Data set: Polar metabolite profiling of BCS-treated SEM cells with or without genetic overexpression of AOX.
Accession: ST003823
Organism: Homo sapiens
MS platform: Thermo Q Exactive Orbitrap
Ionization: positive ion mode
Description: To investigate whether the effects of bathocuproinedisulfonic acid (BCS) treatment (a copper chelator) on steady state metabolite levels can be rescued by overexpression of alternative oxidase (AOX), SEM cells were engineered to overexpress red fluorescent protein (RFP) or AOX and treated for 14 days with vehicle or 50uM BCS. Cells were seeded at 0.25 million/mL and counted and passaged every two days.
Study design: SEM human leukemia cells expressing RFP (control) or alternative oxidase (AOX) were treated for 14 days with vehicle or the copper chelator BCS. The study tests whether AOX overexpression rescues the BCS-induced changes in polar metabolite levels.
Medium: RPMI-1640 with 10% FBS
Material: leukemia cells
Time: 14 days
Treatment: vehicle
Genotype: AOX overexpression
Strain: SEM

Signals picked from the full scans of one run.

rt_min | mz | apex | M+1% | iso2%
9.49 | 138.091 | 5.7e4 | - | -
9.51 | 267.097 | 4.0e5 | 27 | -
9.51 | 101.059 | 2.0e5 | - | -
9.51 | 187.180 | 9.3e4 | - | -
9.51 | 128.070 | 8.6e4 | - | -
9.54 | 164.066 | 1.1e5 | - | -
9.56 | 164.091 | 1.1e5 | - | -
9.56 | 144.076 | 1.1e5 | - | -
9.56 | 100.087 | 6.5e4 | - | -
9.59 | 227.113 | 2.5e5 | - | -
9.59 | 309.226 | 1.9e5 | - | -
9.59 | 479.129 | 1.3e5 | - | -
9.59 | 172.133 | 1.3e5 | - | -
9.59 | 120.055 | 1.3e5 | - | -
9.59 | 115.094 | 1.2e5 | - | -
9.59 | 159.149 | 1.0e5 | - | -
9.59 | 169.086 | 1.0e5 | - | -
9.59 | 73.065 | 9.8e4 | - | -
9.59 | 280.161 | 9.8e4 | - | -
9.59 | 610.177 | 9.8e4 | - | -
9.59 | 305.096 | 8.7e4 | - | -
9.59 | 304.247 | 8.2e4 | - | -
9.59 | 386.190 | 8.1e4 | - | -
9.59 | 145.097 | 7.7e4 | - | -
9.59 | 167.033 | 6.5e4 | - | -
9.59 | 200.128 | 6.4e4 | - | -
9.61 | 170.042 | 4.5e5 | - | -
9.61 | 371.040 | 3.5e5 | - | -
9.61 | 295.112 | 2.7e5 | - | -
9.61 | 244.190 | 2.6e5 | - | -
9.61 | 358.070 | 2.2e5 | - | -
9.61 | 144.138 | 1.7e5 | - | -
9.61 | 205.190 | 1.6e5 | - | -
9.61 | 172.152 | 1.5e5 | - | -
9.61 | 211.056 | 1.2e5 | - | -
9.61 | 371.313 | 1.1e5 | - | -
9.61 | 332.077 | 1.1e5 | - | -
9.61 | 377.048 | 1.0e5 | - | -
9.61 | 255.008 | 1.0e5 | - | -
9.61 | 150.076 | 9.4e4 | - | -
9.61 | 339.062 | 9.4e4 | - | -
9.61 | 85.052 | 9.4e4 | - | -
9.61 | 490.175 | 8.9e4 | - | -
9.61 | 155.106 | 8.0e4 | - | -
9.61 | 177.054 | 7.5e4 | - | -
9.61 | 680.471 | 6.1e4 | - | -
9.64 | 317.081 | 5.8e5 | - | -
9.64 | 238.044 | 5.4e5 | - | -
9.64 | 85.047 | 5.3e5 | - | -
9.64 | 214.090 | 3.2e5 | - | -
9.64 | 85.028 | 3.2e5 | - | -
9.64 | 537.040 | 3.2e5 | 32 | -
9.64 | 153.070 | 3.1e5 | - | -
9.64 | 226.037 | 2.6e5 | - | -
9.64 | 192.024 | 2.5e5 | - | -
9.64 | 89.054 | 2.1e5 | - | -
9.64 | 260.076 | 2.1e5 | - | -
9.64 | 107.065 | 1.9e5 | - | -
9.64 | 232.081 | 1.8e5 | - | -
9.64 | 198.052 | 1.7e5 | - | -
9.64 | 333.058 | 1.6e5 | - | -
9.64 | 194.084 | 1.5e5 | - | -
9.64 | 540.045 | 9.8e4 | - | -
9.64 | 272.171 | 9.1e4 | - | -
9.64 | 290.268 | 8.7e4 | - | -
9.64 | 374.043 | 7.1e4 | - | -
9.64 | 158.117 | 5.8e4 | - | -
9.66 | 351.031 | 1.3e5 | - | -
9.66 | 333.175 | 1.1e5 | - | -
9.66 | 234.096 | 1.0e5 | - | -
9.66 | 182.165 | 1.0e5 | - | -
9.66 | 388.110 | 8.9e4 | - | -
9.66 | 274.273 | 7.9e4 | - | -
9.68 | 122.096 | 4.8e5 | - | -
9.68 | 263.086 | 2.6e5 | - | -
9.68 | 146.165 | 2.2e5 | - | -
9.68 | 161.164 | 1.9e5 | - | -
9.68 | 219.097 | 1.1e5 | - | -
9.68 | 200.164 | 9.4e4 | - | -
9.68 | 214.180 | 7.8e4 | - | -
9.68 | 584.142 | 6.6e4 | - | -
9.71 | 340.026 | 5.0e5 | - | -
9.71 | 538.133 | 3.6e5 | - | -
9.71 | 516.150 | 2.5e5 | - | -
9.71 | 71.072 | 1.5e5 | - | -
9.71 | 174.204 | 1.0e5 | - | -
9.71 | 157.169 | 6.7e4 | - | -
9.73 | 222.028 | 5.1e5 | - | -
9.73 | 229.198 | 9.1e4 | - | -
9.73 | 71.085 | 8.0e4 | - | -
9.73 | 434.332 | 6.5e4 | - | -
9.73 | 75.055 | 6.1e4 | - | -
9.76 | 80.973 | 2.0e5 | - | -
9.76 | 205.085 | 1.7e5 | - | -
9.76 | 378.121 | 1.4e5 | - | -
9.76 | 160.133 | 1.1e5 | - | -
9.76 | 184.966 | 8.0e4 | - | -
9.78 | 582.207 | 3.3e5 | - | -
9.78 | 104.106 | 3.1e5 | - | -
9.78 | 263.049 | 2.8e5 | - | -
9.78 | 353.121 | 1.8e5 | - | -
9.78 | 166.062 | 1.5e5 | - | -
9.78 | 264.054 | 1.4e5 | - | -
9.78 | 91.783 | 1.1e5 | - | -
9.78 | 460.202 | 1.0e5 | - | -
9.78 | 452.319 | 9.6e4 | - | -
9.78 | 168.123 | 9.3e4 | - | -
9.78 | 425.042 | 9.3e4 | - | -
9.78 | 253.179 | 8.1e4 | - | -
9.78 | 139.018 | 6.2e4 | - | -
9.81 | 242.126 | 5.7e5 | - | -
9.81 | 550.205 | 5.7e5 | - | -
9.81 | 399.072 | 2.8e5 | - | -
9.81 | 369.116 | 1.7e5 | - | -
9.81 | 177.159 | 1.6e5 | - | -
9.81 | 192.138 | 1.5e5 | - | -
9.81 | 143.154 | 1.3e5 | - | -
9.81 | 721.499 | 1.1e5 | - | -
9.81 | 118.122 | 8.9e4 | - | -
9.81 | 295.209 | 8.3e4 | - | -
9.81 | 160.096 | 7.1e4 | - | -
9.83 | 263.053 | 4.0e5 | - | -
9.83 | 71.073 | 2.8e5 | - | -
9.83 | 80.973 | 2.3e5 | - | -
9.83 | 871.191 | 2.0e5 | - | -
9.83 | 87.091 | 9.5e4 | - | -
9.86 | 104.107 | 6.1e5 | - | -
9.86 | 249.107 | 5.3e5 | - | -
9.86 | 111.091 | 4.5e5 | - | -
9.86 | 88.039 | 2.9e5 | - | -
9.86 | 270.147 | 2.0e5 | - | -
9.86 | 149.059 | 1.6e5 | - | -
9.86 | 116.034 | 1.5e5 | - | -
9.86 | 92.046 | 1.0e5 | - | -
9.86 | 95.101 | 1.0e5 | - | -
9.86 | 167.106 | 8.6e4 | - | -
9.86 | 74.023 | 7.9e4 | - | -
9.86 | 335.090 | 7.8e4 | - | -
9.86 | 155.070 | 7.4e4 | - | -
9.86 | 102.091 | 6.3e4 | - | -
9.88 | 298.095 | 1.8e5 | - | -
9.88 | 398.079 | 1.5e5 | - | -
9.88 | 76.458 | 1.3e5 | - | -
9.88 | 461.356 | 1.0e5 | - | -
9.88 | 124.039 | 7.2e4 | - | -
9.91 | 710.110 | 4.8e5 | - | -
9.91 | 128.143 | 4.2e5 | - | -
9.91 | 264.047 | 3.3e5 | - | -
9.91 | 329.060 | 1.2e5 | - | -
9.91 | 663.449 | 1.0e5 | - | -
9.93 | 159.185 | 1.6e5 | - | -
9.93 | 376.024 | 1.5e5 | - | -
9.93 | 336.138 | 1.1e5 | - | -
9.93 | 272.999 | 9.3e4 | - | -
9.93 | 393.288 | 7.9e4 | - | -
9.93 | 293.195 | 6.6e4 | - | -
9.93 | 158.117 | 5.7e4 | - | -
9.93 | 717.153 | 4.8e4 | - | -
9.96 | 75.100 | 1.2e5 | - | -
9.96 | 340.987 | 7.7e4 | - | -
9.96 | 309.078 | 7.4e4 | - | -
9.96 | 680.471 | 6.1e4 | - | -
9.96 | 115.075 | 6.0e4 | - | -
9.96 | 167.081 | 5.9e4 | - | -
9.96 | 269.210 | 5.7e4 | - | -
9.98 | 321.091 | 5.9e5 | 16 | -
9.98 | 306.074 | 3.7e5 | - | -
9.98 | 321.052 | 3.6e5 | 18 | -
9.98 | 172.071 | 2.0e5 | - | -
9.98 | 543.024 | 1.6e5 | - | -
9.98 | 610.177 | 9.2e4 | - | -
9.98 | 206.065 | 8.6e4 | - | -
9.98 | 140.010 | 7.4e4 | - | -
9.98 | 211.169 | 7.4e4 | - | -
9.98 | 183.101 | 7.3e4 | - | -
9.98 | 126.266 | 7.2e4 | - | -
9.98 | 457.301 | 6.6e4 | - | -
9.98 | 138.091 | 6.5e4 | - | -
9.98 | 280.101 | 6.3e4 | - | -
9.98 | 200.164 | 6.2e4 | - | -
9.98 | 413.062 | 5.5e4 | - | -
9.98 | 478.097 | 5.5e4 | - | -
9.98 | 155.129 | 4.8e4 | - | -
10.01 | 475.093 | 5.2e5 | 22 | -
10.01 | 84.044 | 4.7e5 | - | -
10.01 | 278.086 | 3.9e5 | - | -
10.01 | 158.154 | 3.9e5 | - | -
10.01 | 196.060 | 3.4e5 | - | -
10.01 | 231.097 | 3.3e5 | - | -
10.01 | 170.057 | 3.2e5 | - | -
10.01 | 132.076 | 2.4e5 | - | -
10.01 | 530.053 | 2.3e5 | - | -
10.01 | 216.086 | 2.0e5 | - | -
10.01 | 232.081 | 1.7e5 | - | -
10.01 | 491.088 | 1.5e5 | - | -
10.01 | 716.150 | 1.4e5 | - | -
10.01 | 172.116 | 1.0e5 | - | -
10.01 | 187.180 | 9.8e4 | - | -
10.01 | 180.065 | 9.1e4 | - | -
10.01 | 150.127 | 8.5e4 | - | -
10.01 | 215.102 | 8.3e4 | - | -
10.01 | 154.050 | 7.8e4 | - | -
10.01 | 360.148 | 7.7e4 | - | -
10.01 | 110.071 | 6.7e4 | - | -
10.01 | 235.168 | 6.6e4 | - | -
10.01 | 131.162 | 6.3e4 | - | -
10.01 | 167.033 | 6.2e4 | - | -
10.01 | 184.109 | 6.1e4 | - | -
10.01 | 71.085 | 5.9e4 | - | -
10.01 | 293.174 | 5.2e4 | - | -
10.03 | 214.071 | 1.7e5 | - | -
10.03 | 178.122 | 1.6e5 | - | -
10.03 | 448.045 | 1.5e5 | - | -
10.03 | 310.111 | 9.9e4 | - | -
10.03 | 271.103 | 8.8e4 | - | -
10.03 | 177.159 | 8.0e4 | - | -
10.03 | 203.175 | 7.1e4 | - | -
10.03 | 378.066 | 7.1e4 | - | -
10.03 | 164.055 | 6.0e4 | - | -
10.03 | 356.277 | 6.0e4 | - | -
10.03 | 106.086 | 5.4e4 | - | -
10.03 | 328.123 | 4.8e4 | - | -
10.03 | 162.054 | 4.7e4 | - | -
10.03 | 193.158 | 4.4e4 | - | -
10.03 | 124.996 | 3.8e4 | - | -
10.06 | 195.003 | 9.2e4 | - | -
10.06 | 116.107 | 8.9e4 | - | -
10.06 | 302.085 | 7.2e4 | - | -
10.06 | 181.122 | 6.6e4 | - | -
10.06 | 107.070 | 5.4e4 | - | -
10.06 | 647.454 | 4.9e4 | - | -
10.06 | 154.086 | 4.9e4 | - | -
10.06 | 252.997 | 4.4e4 | - | -
10.06 | 118.065 | 4.2e4 | - | -
10.08 | 342.041 | 1.2e5 | - | -
10.08 | 499.062 | 1.2e5 | - | -
10.08 | 415.078 | 1.1e5 | - | -
10.08 | 416.091 | 6.3e4 | - | -
10.08 | 110.060 | 4.7e4 | - | -
10.08 | 425.041 | 4.7e4 | - | -
10.08 | 114.110 | 4.6e4 | - | -
10.08 | 158.081 | 4.4e4 | - | -
10.11 | 489.113 | 2.9e5 | 15 | -
10.11 | 178.070 | 1.1e5 | - | -
10.11 | 212.212 | 9.7e4 | - | -
10.11 | 72.044 | 8.9e4 | - | -
10.11 | 256.029 | 7.3e4 | - | -
10.11 | 146.044 | 7.1e4 | - | -
10.11 | 365.103 | 6.7e4 | - | -
10.11 | 416.078 | 6.4e4 | - | -
10.11 | 330.007 | 5.7e4 | - | -
10.11 | 118.050 | 4.3e4 | - | -
10.11 | 179.127 | 4.0e4 | - | -
10.13 | 205.081 | 4.3e5 | - | -
10.13 | 190.107 | 1.7e5 | - | -
10.13 | 167.068 | 1.5e5 | - | -
10.13 | 181.083 | 1.0e5 | - | -
10.13 | 436.064 | 7.9e4 | - | -
10.13 | 172.097 | 7.9e4 | - | -
10.13 | 279.091 | 7.5e4 | - | -
10.13 | 431.071 | 7.2e4 | - | -
10.13 | 294.081 | 5.3e4 | - | -
10.13 | 708.504 | 5.1e4 | - | -
10.13 | 464.371 | 5.0e4 | - | -
10.13 | 237.195 | 5.0e4 | - | -
10.13 | 220.081 | 4.2e4 | - | -
10.13 | 198.185 | 4.1e4 | - | -
10.16 | 320.107 | 5.3e5 | 9 | -
10.16 | 233.026 | 5.1e5 | - | -
10.16 | 174.039 | 3.8e5 | - | -
10.16 | 166.078 | 1.8e5 | - | -
10.16 | 303.081 | 1.7e5 | - | -
10.16 | 190.199 | 1.3e5 | - | -
10.16 | 199.180 | 1.3e5 | - | -
10.16 | 284.196 | 1.0e5 | - | -
10.16 | 611.094 | 8.7e4 | - | -
10.16 | 337.029 | 8.5e4 | - | -
10.16 | 642.027 | 7.4e4 | - | -
10.16 | 148.096 | 7.1e4 | - | -
10.16 | 287.086 | 6.9e4 | - | -
10.16 | 414.058 | 6.2e4 | - | -
10.16 | 290.268 | 6.1e4 | - | -
10.16 | 196.126 | 5.1e4 | - | -
10.16 | 506.011 | 5.0e4 | - | -
10.16 | 166.058 | 4.9e4 | - | -
10.16 | 127.050 | 4.8e4 | - | -
10.16 | 480.072 | 4.7e4 | - | -
10.18 | 450.017 | 3.6e5 | - | -
10.18 | 224.076 | 3.1e5 | - | -
10.18 | 255.008 | 1.3e5 | - | -
10.18 | 212.043 | 1.3e5 | - | -
10.18 | 156.029 | 9.7e4 | - | -
10.18 | 257.076 | 9.5e4 | - | -
10.18 | 296.063 | 9.4e4 | - | -
10.18 | 338.340 | 8.0e4 | - | -
10.18 | 184.057 | 7.6e4 | - | -
10.18 | 433.037 | 7.4e4 | - | -
10.18 | 131.034 | 7.2e4 | - | -
10.18 | 209.077 | 6.6e4 | - | -
10.18 | 128.034 | 6.4e4 | - | -
10.18 | 276.070 | 6.3e4 | - | -
10.18 | 89.071 | 6.3e4 | - | -
10.18 | 758.212 | 5.6e4 | - | -
10.18 | 136.105 | 5.2e4 | - | -
10.18 | 265.102 | 5.0e4 | - | -
10.18 | 239.065 | 4.9e4 | - | -
10.18 | 450.003 | 4.8e4 | - | -
10.18 | 199.096 | 4.7e4 | - | -
10.18 | 427.085 | 4.6e4 | - | -
10.18 | 813.127 | 4.2e4 | - | -
10.18 | 385.021 | 4.2e4 | - | -
10.18 | 294.226 | 4.0e4 | - | -
10.21 | 191.066 | 5.0e5 | - | -
10.21 | 186.062 | 3.4e5 | - | -
10.21 | 323.107 | 2.1e5 | - | -
10.21 | 337.086 | 1.8e5 | - | -
10.21 | 965.091 | 1.2e5 | - | -
10.21 | 235.056 | 1.1e5 | - | -
10.21 | 208.044 | 1.1e5 | - | -
10.21 | 646.039 | 9.6e4 | - | -
10.21 | 292.113 | 7.5e4 | - | -
10.21 | 248.076 | 7.5e4 | - | -
10.21 | 112.039 | 7.3e4 | - | -
10.21 | 141.018 | 6.4e4 | - | -
10.21 | 198.148 | 5.8e4 | - | -
10.21 | 532.438 | 5.7e4 | - | -
10.21 | 491.031 | 5.5e4 | - | -
10.21 | 445.380 | 4.0e4 | - | -
10.23 | 141.040 | 3.1e5 | - | -
10.23 | 405.007 | 3.0e5 | - | -
10.23 | 168.065 | 2.3e5 | - | -
10.23 | 422.034 | 2.2e5 | - | -
10.23 | 451.117 | 2.0e5 | - | -
10.23 | 625.109 | 1.9e5 | - | -
10.23 | 360.112 | 1.5e5 | - | -
10.23 | 348.068 | 1.2e5 | - | -
10.23 | 173.055 | 1.1e5 | - | -
10.23 | 126.055 | 9.9e4 | - | -
10.23 | 213.159 | 8.1e4 | - | -
10.23 | 791.146 | 7.6e4 | - | -
10.23 | 152.056 | 5.8e4 | - | -
10.23 | 352.319 | 4.5e4 | - | -
10.26 | 144.065 | 3.1e5 | - | -
10.26 | 230.065 | 2.6e5 | - | -
10.26 | 319.075 | 2.5e5 | - | -
10.26 | 298.076 | 1.7e5 | - | -
10.26 | 301.065 | 1.1e5 | - | -
10.26 | 322.015 | 9.3e4 | - | -
10.26 | 426.988 | 6.3e4 | - | -
10.26 | 912.158 | 5.7e4 | - | -
10.26 | 431.381 | 5.7e4 | - | -
10.26 | 380.097 | 5.5e4 | - | -
10.26 | 96.044 | 5.3e4 | - | -
10.26 | 142.086 | 5.0e4 | - | -
10.26 | 190.034 | 4.5e4 | - | -
10.26 | 397.123 | 4.3e4 | - | -
10.26 | 307.064 | 4.2e4 | - | -
10.26 | 89.034 | 3.8e4 | - | -
10.28 | 340.026 | 4.8e5 | - | -
10.28 | 615.148 | 1.8e5 | - | -
10.28 | 652.048 | 1.8e5 | 24 | -
10.28 | 255.064 | 1.0e5 | - | -
10.28 | 260.052 | 1.0e5 | - | -
10.28 | 174.997 | 6.3e4 | - | -
10.28 | 160.096 | 4.5e4 | - | -
10.28 | 325.075 | 4.4e4 | - | -
10.28 | 152.070 | 3.9e4 | - | -
10.31 | 350.070 | 3.5e5 | - | -
10.31 | 365.066 | 2.0e5 | - | -
10.31 | 324.057 | 1.4e5 | - | -
10.31 | 424.087 | 7.0e4 | - | -
10.33 | 351.041 | 6.1e4 | - | -
10.33 | 236.998 | 4.4e4 | - | -
10.33 | 319.086 | 4.1e4 | - | -
10.36 | 757.079 | 2.5e5 | 29 | -
10.36 | 276.118 | 1.7e5 | - | -
10.36 | 307.076 | 4.0e4 | - | -
10.38 | 277.102 | 5.4e5 | - | -
10.38 | 132.065 | 5.1e5 | - | -
10.38 | 321.091 | 5.1e5 | - | -
10.38 | 258.109 | 3.5e5 | - | -
10.38 | 295.112 | 2.7e5 | - | -
10.38 | 249.107 | 2.4e5 | - | -
10.38 | 296.096 | 2.2e5 | - | -
10.38 | 322.075 | 2.2e5 | - | -
10.38 | 260.076 | 1.7e5 | - | -
10.38 | 247.092 | 1.4e5 | - | -
10.38 | 324.091 | 1.3e5 | - | -
10.38 | 259.092 | 1.2e5 | - | -
10.38 | 248.123 | 1.1e5 | - | -
10.38 | 339.101 | 8.8e4 | - | -
10.38 | 304.065 | 8.7e4 | - | -
10.38 | 276.070 | 8.1e4 | - | -
10.38 | 185.091 | 7.8e4 | - | -
10.38 | 129.066 | 6.9e4 | - | -
10.38 | 249.045 | 6.7e4 | - | -
10.38 | 141.066 | 4.8e4 | - | -
10.41 | 88.112 | 2.6e5 | - | -
10.41 | 597.997 | 1.8e5 | 28 | 15
10.41 | 277.138 | 1.2e5 | - | -
